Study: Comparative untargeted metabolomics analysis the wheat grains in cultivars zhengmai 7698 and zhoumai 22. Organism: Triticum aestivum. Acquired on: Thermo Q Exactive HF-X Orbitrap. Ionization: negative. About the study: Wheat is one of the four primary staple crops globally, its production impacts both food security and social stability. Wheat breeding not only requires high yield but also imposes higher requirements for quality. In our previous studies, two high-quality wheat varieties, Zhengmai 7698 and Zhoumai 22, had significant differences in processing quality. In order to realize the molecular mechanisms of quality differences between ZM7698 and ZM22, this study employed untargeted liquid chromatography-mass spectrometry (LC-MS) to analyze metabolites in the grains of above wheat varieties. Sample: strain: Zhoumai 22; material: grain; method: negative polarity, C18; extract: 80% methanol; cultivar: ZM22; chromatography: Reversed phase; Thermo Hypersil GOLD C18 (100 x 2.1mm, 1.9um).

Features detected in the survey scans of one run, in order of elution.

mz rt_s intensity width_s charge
637.2161 85 3.8e6 12 -
785.2574 85 3.4e6 12 -
223.0279 85 3.3e6 9 -
1314.4255 85 3.1e6 10 -
707.2728 85 3.0e6 8 -
647.2031 85 3.0e6 6 -
112.0374 85 2.9e6 10 -
187.0241 85 2.8e6 6 -
235.0456 85 2.7e6 6 -
794.2577 85 2.7e6 10 -
636.1981 85 2.6e6 10 -
1189.3483 85 2.6e6 8 -
801.2470 85 2.5e6 10 -
565.1617 85 2.5e6 6 -
539.0498 85 2.5e6 4 -
727.2146 85 2.2e6 9 -
267.0640 85 2.1e6 5 -
595.1887 85 2.1e6 4 -
144.0655 85 2.0e6 4 -
125.7927 85 1.8e6 10 -
325.1139 85 1.8e6 4 -
666.2493 85 1.7e6 12 -
489.1459 85 1.6e6 11 -
137.2916 85 1.4e6 2 -
133.0416 85 7.2e6 6 -
491.1616 85 6.6e6 11 1
1206.3628 85 5.0e6 10 1
132.9961 85 3.9e6 5 -
502.9473 85 3.9e6 9 -
159.0289 85 3.4e6 14 -
485.1509 85 3.3e6 8 -
693.2103 85 3.0e6 10 -
191.0349 85 2.7e6 6 -
695.2231 85 2.5e6 9 -
662.2117 85 2.5e6 8 -
175.0240 85 2.5e6 10 -
133.0291 85 2.4e6 6 -
549.4006 85 2.3e6 4 -
728.2106 85 2.2e6 8 -
548.9240 85 2.1e6 11 -
132.9335 85 1.9e6 9 -
133.0932 85 1.8e6 5 -
519.1565 85 1.7e6 13 -
158.0449 85 1.7e6 6 -
129.9322 85 1.5e6 6 -
502.5769 85 1.3e6 5 -
503.3652 86 4.3e6 9 -
1047.3115 86 3.9e6 11 -
447.1359 86 3.8e6 11 -
230.0665 86 3.8e6 4 -
1475.4788 86 2.3e6 12 -
875.2868 86 2.3e6 10 -
825.2527 86 2.2e6 12 -
643.1733 86 2.0e6 12 -
753.2276 86 1.6e6 7 -
474.1464 86 1.6e6 5 -
513.1458 86 1.4e6 5 -
635.2158 87 9.7e6 13 -
764.1931 87 5.3e6 17 -
549.1173 87 5.1e6 7 -
1313.4253 87 4.6e6 10 -
387.0849 87 4.6e6 12 -
1152.3745 87 4.3e6 10 -
623.2040 87 3.8e6 12 -
144.0444 87 3.6e6 8 -
787.2535 87 2.4e6 10 -
1367.4181 87 2.0e6 11 -
1349.3993 87 2.0e6 7 -
654.2184 87 1.4e6 13 -
274.1046 87 1.4e6 9 -
376.9578 87 2.0e6 7 -
1309.4008 87 1.7e6 5 -
340.7810 87 1.7e6 5 -
237.0070 87 1.4e6 5 -
341.1333 88 7.7e6 10 -
340.9980 88 3.9e6 4 -
190.9724 88 2.5e6 9 -
1028.2967 88 1.3e6 6 -
690.2099 88 4.5e6 12 -
925.2423 88 2.3e6 15 -
170.0450 88 1.4e6 11 -
172.0607 88 1.3e6 8 -
241.0349 89 4.8e6 6 -
799.2735 89 3.9e6 9 -
528.1570 89 3.7e6 10 -
804.2304 89 2.6e6 9 -
153.0547 89 2.5e6 6 -
781.2019 89 2.2e6 14 -
182.0451 89 1.9e6 12 -
586.0475 89 1.8e6 6 -
197.0449 89 1.8e6 6 -
545.2196 89 1.6e6 12 -
664.2303 89 1.6e6 6 -
715.2409 89 1.5e6 5 -
1065.8253 89 1.3e6 6 -
1105.3067 90 5.9e6 14 1
800.2400 90 3.9e6 15 -
813.2348 90 3.0e6 6 -
943.2547 90 2.9e6 11 -
341.0702 90 2.7e6 6 -
1137.3426 90 2.5e6 6 2
885.2571 90 2.0e6 5 -
1308.9014 90 1.9e6 6 -
539.0608 90 1.9e6 6 -
1146.3477 90 1.7e6 7 -
124.0062 90 1.7e6 4 -
1227.8776 90 1.7e6 3 -
142.0498 90 7.0e6 12 -
133.0084 90 6.4e6 8 -
1056.3149 90 4.2e6 10 2
341.2310 90 2.6e6 7 -
387.0914 90 2.6e6 5 -
686.2341 90 2.4e6 10 -
691.2131 90 1.7e6 9 -
737.2359 90 1.7e6 17 -
548.9354 90 1.5e6 5 -
961.2875 90 1.4e6 10 -
432.1438 90 1.3e6 10 -
975.2889 91 5.5e6 8 2
340.9927 91 4.3e6 7 -
417.1252 91 2.4e6 15 -
1114.8546 91 1.3e6 3 -
593.1938 91 5.8e6 12 -
894.2608 91 4.4e6 9 2
341.2193 91 3.2e6 6 -
116.0705 91 2.5e6 16 -
723.1740 91 2.3e6 13 -
813.7369 91 2.2e6 5 -
804.7307 91 2.0e6 7 -
723.2057 91 1.8e6 8 -
1146.8485 91 1.6e6 5 2
748.1003 91 1.4e6 7 -
309.1121 92 5.3e6 10 -
133.0224 92 3.4e6 5 -
1057.3162 92 2.2e6 9 -
539.0760 92 1.8e6 3 -
341.1549 92 1.6e6 4 -
503.3817 92 1.5e6 10 -
1227.3711 92 1.4e6 7 -
898.1895 92 1.3e6 7 -
504.1219 92 1.3e6 5 -
431.1407 92 7.2e6 9 -
913.2653 92 2.2e6 13 -
141.0183 92 1.9e6 22 -
832.2281 93 1.9e6 10 -
594.1973 93 1.7e6 11 -
751.2132 93 1.3e6 12 -
387.1034 94 5.0e6 6 -
133.0402 94 4.5e6 3 -
717.1709 94 2.8e6 16 -
1163.3329 94 2.5e6 11 1
133.0273 94 2.3e6 7 -
561.1205 94 2.2e6 10 -
503.3672 94 2.2e6 5 -
607.1272 94 2.1e6 12 -
633.1281 94 1.9e6 14 -
1127.2831 94 1.8e6 10 -
513.0870 94 1.7e6 10 -
555.1179 94 1.3e6 12 -
497.1129 95 6.8e6 13 1
132.9864 95 4.3e6 3 -
1029.3125 95 3.2e6 12 -
675.1380 95 2.9e6 14 1
354.0612 95 2.3e6 7 -
965.2304 95 1.9e6 11 -
572.1531 95 1.6e6 13 -
867.2591 95 1.6e6 12 -
190.9720 95 1.5e6 13 -
132.9332 95 1.3e6 4 -
623.1140 96 1.4e6 17 -
133.0225 96 2.5e6 10 -
1075.3183 96 1.6e6 12 1
733.2024 97 1.3e6 13 -
525.1442 98 2.6e6 11 -
133.0437 98 2.0e6 2 -
119.0337 98 2.6e6 7 -
571.1495 99 7.2e6 13 -
455.1020 99 4.5e6 12 1
132.9864 99 3.4e6 6 -
340.9986 99 1.7e6 5 -
409.0963 99 3.1e6 12 -
821.2185 99 2.7e6 13 -
340.9933 99 2.2e6 5 -
587.1153 99 1.5e6 16 -
617.1550 100 9.4e6 19 1
133.0243 102 3.1e6 6 -
549.2064 102 1.4e6 8 -
133.0429 102 3.0e6 2 -
132.9845 103 5.1e6 8 -
132.9333 103 2.0e6 4 -
133.0941 103 1.6e6 5 -
133.0084 103 5.8e6 4 -
310.9996 103 1.9e6 5 -
304.9918 103 1.4e6 6 -
252.9729 103 1.3e6 13 -
133.0209 104 5.3e6 2 -
252.9635 104 5.3e6 6 1
133.0414 104 4.8e6 11 -
133.0035 104 2.8e6 3 -
347.0231 104 2.1e6 7 1
